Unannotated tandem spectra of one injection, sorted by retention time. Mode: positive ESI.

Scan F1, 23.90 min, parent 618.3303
  Ion m/z Rel. Int.
  218.968        27
  319.087        30
  361.327        25
  487.198        39
  532.144        23
  562.261        77
  575.179        36
  575.890        26
  597.182        43
  601.515       100

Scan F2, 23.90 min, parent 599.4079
  Ion m/z Rel. Int.
  163.112         3
  164.115         2
  219.174        87
  220.177       100
  221.180        39
  343.147         4
  344.152         5
  475.374         6
  543.188         2

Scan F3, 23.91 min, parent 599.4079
  Ion m/z Rel. Int.
  219.107        86
  220.101       100
  221.109        44
  452.455         3
  475.477         5
  525.459         3
  526.307         9
  580.701         4
  581.692        18
  582.405        40

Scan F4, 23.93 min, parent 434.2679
  Ion m/z Rel. Int.
   98.984         4
  120.982         6
  121.978         2
  137.001        36
  138.993         7
  162.009        71
  163.004        16
  178.027       100
  179.035        41

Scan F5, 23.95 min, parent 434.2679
  Ion m/z Rel. Int.
  136.912        16
  161.938        28
  177.952       100
  178.980         9
  320.877        10
  321.948        12
  322.894        21
  323.975        11
  324.923         5
  416.257         7

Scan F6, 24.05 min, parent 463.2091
  Ion m/z Rel. Int.
  241.134         2
  403.365         4
  443.173         5
  444.338         4
  445.378        11
  446.414         2
  459.167         3
  460.193        10
  461.213        39
  463.215       100

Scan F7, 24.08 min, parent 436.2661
  Ion m/z Rel. Int.
   98.984         3
  122.980         9
  138.999        38
  140.991        14
  162.009         3
  164.007        90
  165.002        26
  178.027         4
  180.025       100
  181.033        49

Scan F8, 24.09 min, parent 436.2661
  Ion m/z Rel. Int.
  138.993        16
  164.017        19
  179.045         5
  179.893       100
  181.029         9
  322.916         9
  323.937        10
  324.936         6
  378.291         6
  418.319         9

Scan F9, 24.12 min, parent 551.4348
  Ion m/z Rel. Int.
  295.163       100
  533.348         6

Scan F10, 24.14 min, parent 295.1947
  Ion m/z Rel. Int.
  165.122         6
  167.083        20
  211.244         9
  217.118        41
  237.269         8
  259.235        10
  260.032         7
  263.074        13
  267.251        17
  277.324       100

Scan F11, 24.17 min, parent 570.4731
  Ion m/z Rel. Int.
  215.127        90
  228.901         2
  311.294       100
  570.472        54

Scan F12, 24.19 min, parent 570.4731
  Ion m/z Rel. Int.
  215.059        46
  260.139         3
  311.256       100
  356.432         3
  552.404         2
  553.369         5

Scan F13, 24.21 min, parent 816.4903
  Ion m/z Rel. Int.
  184.037        25
  317.190        10
  631.694        31
  675.685         8
  718.603         9
  757.037        11
  757.700        51
  773.697        10
  798.555       100
  799.446        16

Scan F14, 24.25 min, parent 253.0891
  Ion m/z Rel. Int.
  151.112         7
  175.048        10
  176.998         7
  193.007        34
  194.986        72
  207.190        12
  210.216         6
  210.991        80
  217.204        24
  235.179       100

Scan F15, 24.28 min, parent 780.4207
  Ion m/z Rel. Int.
  146.982        10
  191.143        11
  200.080        11
  219.174        11
  530.261        14
  544.242        16
  559.264        15
  562.251        24
  720.398       100
  780.418        85

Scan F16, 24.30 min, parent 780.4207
  Ion m/z Rel. Int.
  241.964         3
  544.260        17
  559.346        10
  562.353        29
  597.580         4
  720.437       100
  721.513        25
  724.458         8
  752.519         4
  762.513         3

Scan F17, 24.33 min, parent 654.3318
  Ion m/z Rel. Int.
  311.366        24
  398.271        29
  569.228        46
  570.357        25
  580.459        26
  596.462       100
  598.293        33
  610.084        52
  636.513        99
  637.839        51

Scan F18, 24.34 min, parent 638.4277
  Ion m/z Rel. Int.
  184.073         6
  393.086         5
  394.088         4
  525.179         7
  526.182        23
  581.241        12
  582.245       100

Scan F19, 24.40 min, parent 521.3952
  Ion m/z Rel. Int.
  117.070         3
  221.991         3
  222.976         5
  264.999        17
  309.278        42
  310.282       100
  333.895         5
  431.043         3
  461.207         4
  462.205         3

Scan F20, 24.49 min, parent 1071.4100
  Ion m/z Rel. Int.
  305.030         5
  433.128        40
  479.095         5
  511.178        75
  567.224        71
  881.482         5
  927.422         8
  959.309        38
 1015.402       100
 1039.346        11

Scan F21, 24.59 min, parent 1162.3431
  Ion m/z Rel. Int.
  378.038         5
  381.889         4
  395.868         6
  438.012         5
  524.049        16
  570.010        17
  600.037         9
  601.045         5
  602.038       100
  783.747         4

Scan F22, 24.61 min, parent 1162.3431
  Ion m/z Rel. Int.
  524.238         8
  570.053         6
  600.217         5
  601.219         6
  602.117        81
  656.405         7
  657.077        10
  658.077       100
 1079.188        20
 1144.383         4

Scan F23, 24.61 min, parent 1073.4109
  Ion m/z Rel. Int.
  306.938        14
  349.081        12
  433.120         7
  435.116        71
  481.077        35
  511.107         9
  512.107        13
  513.105       100
  580.002         7
 1012.442         8

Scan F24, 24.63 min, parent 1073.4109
  Ion m/z Rel. Int.
  435.180        18
  511.162         8
  512.264         8
  513.100        73
  569.047        64
  961.211        34
  985.282        23
 1017.311       100
 1041.321         8
 1055.569         7

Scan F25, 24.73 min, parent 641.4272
  Ion m/z Rel. Int.
  481.529        32
  553.566        28
  554.477        26
  555.617        28
  567.222        44
  580.610        34
  581.259        38
  583.199        42
  585.412        35
  623.409       100

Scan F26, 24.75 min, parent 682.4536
  Ion m/z Rel. Int.
  384.115        32
  558.465        22
  597.353        22
  622.022        25
  624.421        40
  637.317        50
  646.406        28
  647.349        25
  664.495       100
  665.398        79

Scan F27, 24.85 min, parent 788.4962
  Ion m/z Rel. Int.
  183.987        72
  227.073         6
  603.667        24
  728.480         6
  729.581        21
  732.441        10
  752.665         6
  770.554        58
  771.697        26
  788.502       100

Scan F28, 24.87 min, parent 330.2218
  Ion m/z Rel. Int.
  210.090        10
  245.055        11
  252.000        13
  253.052        18
  269.231        10
  270.228        61
  272.175        18
  287.105        10
  298.275        66
  312.200       100

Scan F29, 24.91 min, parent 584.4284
  Ion m/z Rel. Int.
  219.170        11
  229.105        41
  311.250        56
  371.193        19
  524.182        24
  525.492        16
  526.454        20
  566.421        34
  567.525        66
  584.422       100

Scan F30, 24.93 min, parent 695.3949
  Ion m/z Rel. Int.
  184.073         7
  313.303         2
  353.188        18
  503.993         2
  506.353         5
  525.213         6
  581.276        37
  606.389         3
  637.340       100
  695.387        10

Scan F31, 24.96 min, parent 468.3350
  Ion m/z Rel. Int.
  294.315        59
  295.319        36
  296.322       100
  312.326        19
  313.329        15
  314.332        44
  393.294         3
  394.298        16
  450.324        30
  468.335        25

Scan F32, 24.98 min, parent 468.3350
  Ion m/z Rel. Int.
  312.331         7
  313.336         8
  314.345        17
  425.362         4
  448.355         4
  449.402        17
  450.352       100
  451.378         2

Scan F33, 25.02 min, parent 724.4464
  Ion m/z Rel. Int.
  383.308         7
  536.623         8
  566.500         7
  626.602        17
  637.511       100
  639.175         7
  666.640        14
  706.347        45
  707.521        17
  715.603         7

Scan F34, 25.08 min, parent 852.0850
  Ion m/z Rel. Int.
  568.253         6
  570.459         6
  749.554         7
  754.491         8
  764.517        11
  791.437         8
  792.744        10
  793.688        33
  833.410        22
  834.883       100

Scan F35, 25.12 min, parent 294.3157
  Ion m/z Rel. Int.
  137.044         9
  182.104         8
  234.176         9
  236.218        17
  249.026         8
  252.154        12
  253.024        10
  262.142        12
  276.250       100
  277.152        68

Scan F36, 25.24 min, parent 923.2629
  Ion m/z Rel. Int.
  315.056         3
  437.033         3
  477.064        33
  493.096       100
  495.075         3
  511.105         9
  923.261        43

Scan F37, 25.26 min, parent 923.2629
  Ion m/z Rel. Int.
  477.180        13
  493.103       100
  494.115         3
  671.211         2
  923.255        75

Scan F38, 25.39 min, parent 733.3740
  Ion m/z Rel. Int.
  184.016       100
  547.309        16
  601.497         4
  634.600         4
  636.485         4
  673.304         5
  675.025        13
  714.679        17
  715.571        24
  716.581         6

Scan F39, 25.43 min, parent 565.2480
  Ion m/z Rel. Int.
  215.148        10
  271.168         5
  279.082        15
  335.154        10
  377.185         5
  453.176         9
  509.214       100
  546.481         4
  547.378         6
  548.432         5

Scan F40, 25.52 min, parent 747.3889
  Ion m/z Rel. Int.
  183.987       100
  185.076         3
  547.550         4
  590.857         2
  711.304         2
  728.676         5
  729.563         5

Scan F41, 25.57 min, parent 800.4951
  Ion m/z Rel. Int.
  184.001       100
  530.441         9
  582.535         9
  660.250         9
  715.139        14
  740.762        11
  741.600        27
  756.287        15
  764.434        11
  782.620        75

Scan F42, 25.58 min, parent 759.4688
  Ion m/z Rel. Int.
  183.998        16
  217.088        13
  219.125        21
  468.193        31
  524.279       100
  629.342        11
  630.286        70
  686.310        18
  741.599         6
  742.436        11

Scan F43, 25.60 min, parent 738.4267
  Ion m/z Rel. Int.
  184.127        24
  339.707        21
  532.418        17
  548.321       100
  653.520        16
  679.402        20
  680.650        16
  682.386        41
  719.623        27
  720.655        54

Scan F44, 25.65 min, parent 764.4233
  Ion m/z Rel. Int.
  285.046         6
  328.098        13
  518.251         2
  546.250       100
  547.265         6
  708.395         3
  736.489        28
  737.463         4
  746.533         3

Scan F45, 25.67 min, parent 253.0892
  Ion m/z Rel. Int.
  153.098         5
  176.992         8
  179.121        14
  193.153        23
  195.049        30
  207.189        25
  210.987        61
  217.238         7
  235.261       100
  236.216         8

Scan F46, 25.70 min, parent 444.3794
  Ion m/z Rel. Int.
   97.940         7
  168.082         7
  188.128         9
  190.800         6
  202.848         7
  207.986         6
  230.837         7
  311.294       100
  359.028         8
  433.707         7

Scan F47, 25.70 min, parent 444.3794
  Ion m/z Rel. Int.
  187.915         3
  311.278       100
  325.319         4
  341.186         5
  384.191        27
  388.249         3
  412.207         3
  426.354         9
  427.373         5
  428.272         5

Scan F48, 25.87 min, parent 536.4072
  Ion m/z Rel. Int.
  104.107       100
  149.045        14
  184.073        13
  266.001         5
  281.051        24
  299.061        29
  359.028         4
  415.036        16
  477.224         6
  536.406        66

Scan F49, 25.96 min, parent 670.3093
  Ion m/z Rel. Int.
  429.128        19
  481.429        24
  581.423        14
  584.651        28
  585.346        24
  612.466        15
  614.348        27
  626.395        29
  652.199       100
  653.365        30

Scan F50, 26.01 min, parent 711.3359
  Ion m/z Rel. Int.
  613.602        29
  626.191        42
  648.068        28
  651.401        77
  652.588        32
  655.420        37
  667.320        41
  669.457        27
  692.435        26
  693.474       100

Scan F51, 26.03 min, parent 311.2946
  Ion m/z Rel. Int.
  151.160         9
  205.137        11
  219.216        10
  233.171        33
  252.265         9
  265.305        22
  269.089        10
  275.250        27
  279.328        18
  293.295       100

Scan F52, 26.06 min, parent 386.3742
  Ion m/z Rel. Int.
  297.279         4
  310.310         3
  324.326        12
  325.329       100
  354.300        10

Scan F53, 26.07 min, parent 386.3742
  Ion m/z Rel. Int.
  297.313         6
  325.305       100
  326.214         4
  330.162         3
  354.392        11
  368.310        17

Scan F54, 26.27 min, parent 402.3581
  Ion m/z Rel. Int.
  174.116        43
  269.232        52
  283.270        25
  303.320         3
  311.357        19
  312.310        73
  313.274       100
  341.978         5
  384.332        24
  385.336         6

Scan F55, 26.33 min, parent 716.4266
  Ion m/z Rel. Int.
  207.041        53
  410.128       100
  508.405         9
  509.254        17
  510.166        16
  548.179        54
  604.273        29
  660.358        42
  697.823         8
  698.720        13

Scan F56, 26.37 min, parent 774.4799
  Ion m/z Rel. Int.
  183.996       100
  339.282         3
  461.313         3
  462.158         4
  671.376         4
  716.207        14
  739.640         2
  756.599        17
  757.394         4
  774.473        44

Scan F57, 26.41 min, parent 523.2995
  Ion m/z Rel. Int.
  167.062         5
  193.055        11
  195.155        37
  221.065        30
  325.196        34
  401.220       100
  463.193        14
  465.276         5
  505.223        56
  506.255         6

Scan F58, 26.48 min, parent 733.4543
  Ion m/z Rel. Int.
  183.913       100
  185.081         8
  604.232        17
  635.510         8
  660.462        10
  673.450        14
  698.444        12
  701.186         8
  715.421        30
  716.401        67

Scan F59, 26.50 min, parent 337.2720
  Ion m/z Rel. Int.
  111.139        16
  177.217        22
  225.125        12
  233.094        19
  263.161        23
  281.093        28
  295.337        30
  301.004        13
  309.751        13
  319.230       100

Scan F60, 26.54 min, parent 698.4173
  Ion m/z Rel. Int.
  311.365        31
  452.336        20
  508.272        39
  586.348        19
  600.622        23
  639.530         8
  642.398       100
  679.701         9
  680.520        20
  681.535        81

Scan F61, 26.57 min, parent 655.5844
  Ion m/z Rel. Int.
  339.082         5
  543.276         8
  570.112         5
  595.347         5
  597.524         4
  599.370       100
  600.332         5
  619.181         4
  637.348        11
  638.348         6

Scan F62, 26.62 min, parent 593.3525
  Ion m/z Rel. Int.
  393.285        12
  399.174        19
  459.150        11
  508.566        11
  533.463        18
  535.441        15
  574.687        24
  575.492        67
  576.461        25
  585.064       100

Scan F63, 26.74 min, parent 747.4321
  Ion m/z Rel. Int.
  183.984       100
  184.967         8
  547.378         6
  562.381         4
  606.696         4
  674.477         7
  687.487         7
  702.623         4
  729.477        17
  730.412        11

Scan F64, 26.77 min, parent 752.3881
  Ion m/z Rel. Int.
  135.080         5
  184.073         8
  191.142        11
  213.124        24
  506.188        10
  532.204        37
  562.250        51
  563.254        14
  722.340       100
  752.386        24

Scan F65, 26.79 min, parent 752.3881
  Ion m/z Rel. Int.
  562.214        21
  653.510         4
  654.538         6
  696.377         7
  720.483         6
  722.342        38
  734.413         5
  735.405         6
  737.465        17
  752.378       100

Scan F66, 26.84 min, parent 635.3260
  Ion m/z Rel. Int.
  163.112        38
  219.174        67
  271.205        30
  279.114        26
  335.176        17
  361.096        24
  467.137        52
  523.200       100
  579.263        52
  635.323        18

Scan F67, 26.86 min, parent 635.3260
  Ion m/z Rel. Int.
  215.111         3
  219.126         5
  241.127        10
  271.133         4
  467.170         4
  523.209        32
  579.250       100
  617.538         3
  618.448         2

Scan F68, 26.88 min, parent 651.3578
  Ion m/z Rel. Int.
  353.152        11
  539.272         4
  595.267       100

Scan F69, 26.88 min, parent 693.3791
  Ion m/z Rel. Int.
  128.954         4
  184.073       100
  185.076         9
  307.024         3
  315.225         5
  391.146         3
  400.996         3
  505.350         4
  511.005         3
  633.309        15

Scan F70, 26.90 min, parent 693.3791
  Ion m/z Rel. Int.
  184.047        45
  409.228        27
  437.290        45
  505.412        54
  531.376        25
  632.781        39
  633.454        60
  661.772        19
  675.263       100
  676.422        26

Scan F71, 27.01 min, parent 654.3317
  Ion m/z Rel. Int.
  311.258        30
  569.472         7
  594.401         5
  595.544         3
  596.241         3
  598.455         4
  610.022         4
  635.862         6
  636.545         7
  637.470       100

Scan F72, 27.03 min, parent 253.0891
  Ion m/z Rel. Int.
  151.143         9
  169.074         9
  175.064        16
  177.021        13
  193.014        59
  195.008        83
  207.193        13
  211.009       100
  217.181        16
  235.152        91

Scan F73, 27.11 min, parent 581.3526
  Ion m/z Rel. Int.
  127.053         3
  147.117         7
  184.073        15
  239.046         5
  329.768         3
  337.023        33
  393.086        46
  469.118        23
  525.179       100
  526.182         4

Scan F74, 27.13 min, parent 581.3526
  Ion m/z Rel. Int.
  183.982         4
  363.356         3
  393.029         2
  469.215         3
  521.266         2
  525.175       100
  526.142        18
  562.745         7
  563.419        16
  564.300         4

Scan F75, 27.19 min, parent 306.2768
  Ion m/z Rel. Int.
  220.745        28
  246.041        52
  248.136        18
  260.225        42
  262.061        27
  264.126        22
  265.044        42
  278.928        25
  288.307       100
  289.156        73

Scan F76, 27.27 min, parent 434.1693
  Ion m/z Rel. Int.
   98.984       100
  125.000         5
  163.061         9
  181.070         4
  184.072         3
  208.953         9
  210.950        16
  237.079        82
  341.816         3
  431.936         3

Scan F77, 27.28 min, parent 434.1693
  Ion m/z Rel. Int.
  208.907        11
  210.911        15
  320.943        51
  321.915        31
  322.887       100
  323.924        29
  324.928        23
  374.311         7
  385.000        15
  416.324        23

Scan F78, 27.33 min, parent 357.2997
  Ion m/z Rel. Int.
  115.021        14
  133.011         9
  227.152         8
  245.171        52
  269.044        16
  296.341        16
  297.094         9
  311.192        12
  321.293         8
  339.151       100

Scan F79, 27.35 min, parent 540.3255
  Ion m/z Rel. Int.
  201.159         6
  327.205        20
  480.307        10
  482.237        14
  505.436         7
  507.188         6
  522.504        56
  523.368       100
  524.078         6
  531.752        24

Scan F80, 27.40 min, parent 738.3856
  Ion m/z Rel. Int.
  184.073         4
  191.143         1
  213.124         4
  229.098         4
  532.277        19
  548.250        10
  681.338         2
  682.343         5
  723.389         1
  738.388       100

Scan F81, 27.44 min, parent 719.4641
  Ion m/z Rel. Int.
  135.080         8
  136.083         3
  149.096         3
  184.073       100
  185.076         9
  191.142        57
  192.146        39
  193.149         7
  530.259         3
  663.323         5

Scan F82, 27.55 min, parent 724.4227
  Ion m/z Rel. Int.
  191.143         4
  192.146         2
  213.125        30
  214.128        15
  215.131         2
  532.277        26
  533.280        71
  534.283        26
  724.420       100

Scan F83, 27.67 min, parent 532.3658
  Ion m/z Rel. Int.
  410.127        11
  458.141         4
  471.287       100
  472.412         5
  473.312        28
  488.312         6
  489.292        85
  514.440        42
  515.450        37
  523.821         9

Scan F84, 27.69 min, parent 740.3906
  Ion m/z Rel. Int.
  133.084         2
  146.981         4
  184.072        11
  229.098         4
  293.304         2
  548.249         3
  549.253         7
  550.254         7
  681.485         2
  740.389       100

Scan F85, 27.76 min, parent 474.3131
  Ion m/z Rel. Int.
  325.286        80
  326.253         2
  362.281         8
  389.012         4
  415.236         4
  418.211       100
  437.980         3
  456.324        11
  466.022         3

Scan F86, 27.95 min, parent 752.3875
  Ion m/z Rel. Int.
  184.073         2
  213.125         4
  245.114         3
  530.262        10
  546.257         3
  562.252        44
  695.317         3
  708.361         4
  709.366         9
  752.387       100

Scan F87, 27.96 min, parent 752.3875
  Ion m/z Rel. Int.
  477.343        10
  530.267        95
  546.285        16
  548.292         7
  562.262       100
  694.483         7
  695.449        14
  696.377        13
  708.324        43
  709.388        42

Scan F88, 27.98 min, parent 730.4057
  Ion m/z Rel. Int.
  266.213        22
  383.248        14
  496.384        49
  524.283        40
  540.264        21
  645.188        17
  674.377       100
  702.450        81
  712.353        34
  713.127        22

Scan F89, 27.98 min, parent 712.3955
  Ion m/z Rel. Int.
  135.080        28
  149.096        17
  163.148        11
  177.127        16
  184.073         5
  191.143       100
  203.106        10
  205.122        11
  494.259         4
  522.259         6

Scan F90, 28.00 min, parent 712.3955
  Ion m/z Rel. Int.
  191.143         8
  203.031         7
  325.285        11
  522.323        11
  600.317        10
  628.366         4
  653.509         8
  656.484        41
  684.425       100
  694.587         8

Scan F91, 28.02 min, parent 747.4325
  Ion m/z Rel. Int.
  184.003       100
  185.043        16
  548.507         5
  563.652        19
  687.765         7
  689.599         6
  692.437        10
  729.882         7
  730.657        17
  731.581         5

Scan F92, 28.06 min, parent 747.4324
  Ion m/z Rel. Int.
  184.042       100
  185.044         8
  508.454         4
  547.435         6
  649.584         6
  661.925         4
  687.389         5
  728.826         5
  729.569        13
  730.549         7

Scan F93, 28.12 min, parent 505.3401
  Ion m/z Rel. Int.
  364.266         7
  404.176         7
  444.037         9
  445.232        30
  447.335        16
  462.128        10
  487.405       100
  488.307        68
  489.134        18
  496.948        83

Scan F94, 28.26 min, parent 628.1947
  Ion m/z Rel. Int.
  341.343       100
  342.301        24
  383.400        34
  415.215        27
  543.109        48
  565.252        23
  568.505        26
  609.577        47
  610.417        27
  611.425        46

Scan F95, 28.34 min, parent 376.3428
  Ion m/z Rel. Int.
  151.077        59
  209.136        29
  243.909        71
  288.030       100
  316.044        40
  318.238        31
  332.033        39
  334.138        38
  358.184        90
  359.149        70

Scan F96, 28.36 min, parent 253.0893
  Ion m/z Rel. Int.
   59.071        27
  137.173         9
  169.149        10
  174.971         7
  193.029        39
  194.124         7
  195.066        65
  211.084        91
  217.203        15
  235.175       100

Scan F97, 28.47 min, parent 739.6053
  Ion m/z Rel. Int.
  455.252        56
  549.306        68
  641.515        90
  654.133        77
  679.574        57
  680.486        57
  696.401        57
  703.294        59
  721.508       100
  722.557        64

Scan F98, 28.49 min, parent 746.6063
  Ion m/z Rel. Int.
  183.999       100
  400.264         7
  503.274         6
  504.354        12
  605.665         6
  624.522        11
  661.333         7
  728.473        15
  729.678        14
  746.613        37

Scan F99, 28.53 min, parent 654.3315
  Ion m/z Rel. Int.
  483.569        29
  569.157        28
  594.305        45
  596.365        33
  598.156        33
  610.301        63
  618.346        23
  635.384        29
  636.486       100
  637.386        38

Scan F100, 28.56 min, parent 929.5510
  Ion m/z Rel. Int.
  669.719        71
  784.248        43
  809.864        77
  843.320       100
  844.511        99
  870.529        58
  886.779        82
  893.617        52
  910.869        68
  911.660        46

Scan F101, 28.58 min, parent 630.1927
  Ion m/z Rel. Int.
  342.180        32
  453.461        30
  525.430        58
  545.105        84
  570.567        45
  572.349        60
  602.917        30
  611.853       100
  612.609        39
  621.526        29

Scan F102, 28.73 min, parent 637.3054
  Ion m/z Rel. Int.
  337.023         8
  393.085        16
  469.117         5
  525.179        41
  581.242       100
  637.303        17

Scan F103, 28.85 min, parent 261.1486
  Ion m/z Rel. Int.
  149.135        59
  161.874        47
  161.922        52
  184.939        47
  201.032       100
  233.278        53

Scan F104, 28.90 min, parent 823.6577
  Ion m/z Rel. Int.
  184.008         2
  423.295       100
  424.404         3
  763.722         5
  764.544        13
  765.748         2
  780.455         3
  805.406        15
  806.224         5
  814.549         4

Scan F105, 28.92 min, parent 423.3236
  Ion m/z Rel. Int.
  311.148         9
  363.282        17
  365.199        26
  367.280        31
  379.903        12
  387.429        14
  404.454        16
  405.327       100
  406.231        37
  414.850        70

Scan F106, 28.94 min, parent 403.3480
  Ion m/z Rel. Int.
  175.130         5
  254.271         3
  273.271         4
  365.306         4
  366.363        24
  367.325        58
  383.273         5
  384.326        44
  385.339       100
  403.344        63

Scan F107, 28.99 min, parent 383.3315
  Ion m/z Rel. Int.
  123.156        24
  191.103        32
  240.243        22
  243.183        23
  245.179        20
  303.295        22
  323.151        23
  327.197        63
  337.054        31
  365.331       100

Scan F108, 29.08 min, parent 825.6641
  Ion m/z Rel. Int.
  423.379        50
  424.304       100
  425.290        50
  640.579         3
  642.747         2
  765.384         7
  766.595        12
  789.635         3
  807.544        12
  808.533         6

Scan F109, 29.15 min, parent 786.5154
  Ion m/z Rel. Int.
  184.118       100
  423.507         5
  503.353         7
  601.657         7
  726.592         8
  727.647         7
  738.985         6
  758.485         5
  768.685        29
  769.543         5

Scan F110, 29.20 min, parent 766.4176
  Ion m/z Rel. Int.
  133.086        10
  146.982         5
  184.073        69
  291.231         4
  327.175         6
  328.177         4
  548.249         4
  668.473        54
  707.500         7
  766.417       100

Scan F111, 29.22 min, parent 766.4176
  Ion m/z Rel. Int.
  184.048        12
  548.348        14
  625.621        12
  668.530       100
  681.193         9
  706.575         9
  707.554        31
  747.897         9
  748.606        27
  749.510        63

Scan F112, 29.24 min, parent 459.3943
  Ion m/z Rel. Int.
  287.160        17
  371.404        15
  399.383        35
  400.275        28
  401.159        21
  403.274        77
  414.261        14
  441.304       100
  442.369        39
  450.474        19

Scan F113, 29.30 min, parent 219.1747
  Ion m/z Rel. Int.
  123.115        16
  135.098        17
  141.115         8
  145.154        66
  149.101        14
  159.128        45
  160.957        15
  173.190         9
  201.083       100
  203.231        19

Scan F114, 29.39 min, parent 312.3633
  Ion m/z Rel. Int.
   95.086         1
  253.890         1
  256.263         2
  312.362       100

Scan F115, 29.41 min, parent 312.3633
  Ion m/z Rel. Int.
  111.151         6
  234.148         6
  239.290        25
  240.230       100
  256.312        31
  267.101         6
  276.316        11
  277.215         6
  294.311        48
  295.238        22

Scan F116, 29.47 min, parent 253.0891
  Ion m/z Rel. Int.
  151.168        12
  175.063        13
  176.927        15
  193.113        64
  195.037        86
  197.088        17
  210.966        86
  211.950        14
  217.146        22
  235.126       100

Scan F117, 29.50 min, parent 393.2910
  Ion m/z Rel. Int.
  109.101        11
  149.023        64
  150.026        48
  151.028        19
  155.010        13
  177.823         6
  217.018        23
  337.024        40
  375.320         9
  393.295       100

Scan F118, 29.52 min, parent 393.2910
  Ion m/z Rel. Int.
  113.130        24
  150.016        26
  261.189        22
  262.152        22
  263.209        26
  281.093        31
  333.227        23
  337.146        66
  357.211        22
  375.209       100

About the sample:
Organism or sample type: Homo sapiens
Mass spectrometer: LTQ Orbitrap Velos
Method: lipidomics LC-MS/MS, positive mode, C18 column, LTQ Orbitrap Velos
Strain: Calu-3
Extract: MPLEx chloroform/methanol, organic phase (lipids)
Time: 36 h
Treatment: pandemic H1N1 influenza virus (Cal04)
Material: cultured lung cells, lipid extract
Dataset: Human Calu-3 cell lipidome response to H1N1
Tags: omics, lipidomics, H7N9
